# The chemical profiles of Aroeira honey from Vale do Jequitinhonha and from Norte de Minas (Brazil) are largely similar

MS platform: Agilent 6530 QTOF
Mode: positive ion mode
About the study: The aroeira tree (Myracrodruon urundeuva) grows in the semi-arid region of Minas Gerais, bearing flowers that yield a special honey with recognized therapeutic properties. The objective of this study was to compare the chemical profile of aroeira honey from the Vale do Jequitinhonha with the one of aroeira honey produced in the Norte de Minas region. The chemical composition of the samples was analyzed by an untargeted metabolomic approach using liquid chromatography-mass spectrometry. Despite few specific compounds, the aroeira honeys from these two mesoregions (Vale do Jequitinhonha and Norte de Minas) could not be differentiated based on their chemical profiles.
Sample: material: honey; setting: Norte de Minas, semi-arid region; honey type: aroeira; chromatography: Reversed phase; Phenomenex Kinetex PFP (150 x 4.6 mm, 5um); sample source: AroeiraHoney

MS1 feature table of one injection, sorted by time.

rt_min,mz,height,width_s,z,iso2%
1.17,165.903,1.9e3,7,-,-
1.17,122.906,1.2e3,2,-,-
1.18,122.097,3.5e3,2,-,-
1.18,329.173,1.1e3,5,-,-
1.19,113.060,1.3e3,6,-,-
1.19,135.043,1.2e3,4,-,-
1.19,213.183,1.1e3,5,-,-
1.19,303.148,1.0e3,3,-,-
1.20,111.044,2.4e3,12,-,-
1.20,924.013,1.4e3,12,-,-
1.20,135.080,1.3e3,7,-,-
1.20,111.117,1.2e3,4,-,-
1.20,221.116,1.1e3,4,-,-
1.21,419.316,2.1e3,18,1,-
1.21,161.060,4.4e3,18,-,-
1.21,271.205,1.3e3,5,-,-
1.22,118.917,2.1e3,6,-,-
1.22,105.035,1.4e3,5,-,-
1.22,134.942,1.1e3,8,-,-
1.23,203.053,3.0e3,20,-,-
1.23,167.034,2.6e3,32,-,-
1.23,331.320,1.9e3,6,-,-
1.23,263.237,1.1e3,26,-,-
1.24,129.055,1.8e3,7,-,-
1.24,105.032,1.1e3,8,-,-
1.25,250.087,2.2e3,12,-,-
1.25,232.133,1.9e3,8,-,-
1.26,371.317,1.9e3,35,-,-
1.26,127.039,2.7e3,15,-,-
1.27,232.135,2.1e3,5,-,-
1.27,166.958,1.4e3,2,-,-
1.27,273.223,1.2e3,16,-,-
1.30,110.071,2.0e3,18,-,-
1.31,381.145,4.0e3,55,1,-
1.31,156.929,1.1e3,6,-,-
1.31,295.263,1.1e3,17,-,-
1.32,109.944,1.7e3,4,-,-
1.32,101.060,1.2e3,11,-,-
1.33,122.097,2.2e3,4,-,-
1.36,250.086,1.8e3,34,-,-
1.36,104.009,1.8e3,19,-,-
1.37,127.073,1.1e3,13,-,-
1.37,133.065,1.3e3,17,-,-
1.37,137.963,1.2e3,5,-,-
1.39,112.956,1.5e3,31,-,-
1.44,244.941,1.6e3,23,-,-
1.45,100.956,1.3e3,8,-,-
1.48,198.931,1.0e3,14,-,-
1.49,279.159,3.1e3,42,-,-
1.49,109.944,1.7e3,3,-,-
1.49,429.242,1.0e3,29,-,-
1.50,121.029,4.9e3,5,-,-
1.50,122.097,4.2e3,3,-,-
1.50,329.173,2.0e3,7,-,-
1.50,105.035,1.5e3,7,-,-
1.50,137.965,1.3e3,23,-,-
1.50,107.086,1.1e3,14,-,-
1.50,125.926,1.1e3,4,-,-
1.50,157.010,1.1e3,7,-,-
1.51,297.239,2.3e3,7,-,-
1.51,255.269,1.6e3,3,-,-
1.51,113.061,1.3e3,3,-,-
1.51,271.202,1.1e3,8,-,-
1.51,193.931,1.0e3,4,-,-
1.52,271.261,1.4e3,5,-,-
1.52,353.304,1.3e3,6,-,-
1.52,221.117,1.1e3,2,-,-
1.53,179.071,2.5e3,8,-,-
1.53,244.944,1.4e3,8,-,-
1.53,943.991,1.3e3,5,-,-
1.53,135.081,1.2e3,10,-,-
1.53,110.009,1.8e3,3,-,-
1.54,213.184,1.1e3,8,-,-
1.55,297.243,1.2e3,5,-,-
1.55,382.147,1.2e3,24,-,-
1.57,138.964,3.1e3,51,-,-
1.57,110.975,1.1e3,10,-,-
1.57,234.149,1.1e3,23,-,-
1.58,216.122,1.1e3,9,-,-
1.58,109.029,3.1e3,9,-,-
1.59,331.318,1.4e3,20,-,-
1.64,124.964,1.1e3,4,-,-
1.65,122.096,3.5e3,3,-,-
1.65,122.966,2.0e3,17,-,-
1.65,315.162,1.2e3,5,-,-
1.65,125.927,1.1e3,3,-,-
1.66,273.183,2.0e3,5,-,-
1.66,151.028,1.1e3,3,-,-
1.68,242.944,4.7e3,64,-,-
1.68,198.931,1.2e3,7,-,-
1.71,422.327,1.1e3,9,-,-
1.73,273.186,1.4e3,6,-,-
1.73,134.942,1.3e3,23,-,-
1.74,174.992,1.2e3,23,-,-
1.75,419.317,2.1e3,4,1,-
1.78,152.980,1.6e3,29,-,-
1.79,140.957,2.4e3,52,-,-
1.80,102.946,1.3e3,7,-,-
1.80,109.944,2.7e3,3,-,-
1.80,297.243,1.4e3,6,-,-
1.80,353.303,1.3e3,38,-,-
1.80,142.906,1.3e3,19,-,-
1.81,122.096,2.9e3,4,-,-
1.81,125.927,1.6e3,4,-,-
1.83,255.267,1.4e3,7,-,-
1.84,137.965,1.3e3,15,-,-
1.85,353.300,1.3e3,9,-,-
1.86,240.943,2.5e3,49,-,-
1.86,241.944,2.2e3,60,-,-
1.90,198.932,1.3e3,25,-,-
1.91,419.317,1.3e3,9,-,-
1.91,121.028,3.0e3,2,-,-
1.94,144.102,1.2e3,4,-,-
1.96,255.270,1.5e3,5,-,-
1.96,133.064,1.3e3,19,-,-
1.96,223.099,1.2e3,6,-,-
1.96,125.927,1.1e3,6,-,-
1.96,158.005,1.1e3,3,-,-
1.96,121.029,4.2e3,7,-,-
1.96,122.966,2.8e3,4,-,-
1.96,118.086,2.7e3,52,-,-
1.96,122.097,2.5e3,4,-,-
1.96,297.241,1.8e3,14,-,-
1.96,109.944,1.8e3,4,-,-
1.96,234.148,1.6e3,15,-,-
1.96,245.078,1.2e3,4,-,-
1.96,151.027,1.2e3,3,-,-
1.97,273.184,2.0e3,6,-,-
1.97,109.101,1.5e3,5,-,-
1.97,315.158,1.4e3,3,-,-
1.97,127.073,1.2e3,5,-,-
1.97,297.280,1.1e3,12,-,-
1.97,207.033,1.1e3,21,-,-
1.98,157.008,1.1e3,15,-,-
1.98,129.103,1.0e3,3,-,-
2.00,122.054,1.3e3,9,-,-
2.00,216.123,1.0e3,4,-,-
2.01,271.205,1.2e3,11,-,-
2.02,232.133,2.5e3,56,-,-
2.02,152.903,1.8e3,11,-,-
2.02,213.186,1.0e3,18,-,-
2.02,244.941,1.9e3,38,-,-
2.02,116.930,1.6e3,5,-,-
2.02,141.960,1.1e3,3,-,-
2.03,106.972,1.4e3,10,-,-
2.03,179.069,1.1e3,12,-,-
2.04,250.087,1.3e3,20,-,-
2.07,109.029,2.9e3,13,-,-
2.07,178.881,1.1e3,6,-,-
2.07,429.244,1.5e3,14,-,-
2.07,164.901,1.1e3,6,-,-
2.08,143.969,2.6e3,5,-,-
2.08,249.045,2.1e3,5,1,-
2.08,175.931,2.1e3,3,-,-
2.08,129.022,1.5e3,5,-,-
2.08,204.904,1.4e3,5,-,-
2.08,145.013,1.3e3,5,-,-
2.08,167.960,1.3e3,4,-,-
2.08,143.001,1.1e3,4,-,-
2.09,143.055,4.6e3,3,-,-
2.09,146.959,3.5e3,6,-,-
2.09,234.935,3.2e3,4,-,-
2.09,110.960,3.1e3,2,-,-
2.09,128.024,2.8e3,4,-,-
2.09,176.929,2.5e3,3,-,-
2.09,190.910,2.5e3,3,-,-
2.09,240.942,2.4e3,16,-,-
2.09,200.939,2.2e3,3,-,-
2.09,179.902,2.2e3,3,-,-
2.09,213.959,2.1e3,3,-,-
2.09,139.973,2.0e3,3,-,-
2.09,129.002,1.9e3,4,-,-
2.09,116.995,1.8e3,8,-,-
2.09,174.966,1.7e3,3,-,-
2.09,113.009,1.7e3,5,-,-
2.09,110.975,1.6e3,8,-,-
2.09,235.935,1.5e3,4,-,-
2.09,156.959,1.4e3,5,-,-
2.09,176.963,1.3e3,4,-,-
2.09,236.933,1.2e3,2,-,-
2.09,130.948,1.1e3,5,-,-
2.09,114.970,1.0e3,8,-,-
2.10,173.935,4.7e3,4,-,-
2.10,214.916,4.6e3,3,-,-
2.10,101.977,4.3e3,5,-,-
2.10,188.915,4.1e3,3,-,-
2.10,181.902,3.9e3,3,-,-
2.10,180.901,3.2e3,3,-,-
2.10,393.297,2.8e3,17,-,-
2.10,168.896,2.1e3,3,-,-
2.10,192.936,1.5e3,5,-,-
2.10,347.134,1.5e3,4,-,-
2.10,441.299,1.5e3,5,-,-
2.10,140.914,1.4e3,4,-,-
2.10,166.895,1.3e3,4,-,-
2.10,190.944,1.2e3,4,-,-
2.10,215.958,1.2e3,3,-,-
2.10,203.931,1.1e3,3,-,-
2.11,100.955,2.1e3,8,-,-
2.11,413.213,1.8e3,8,-,-
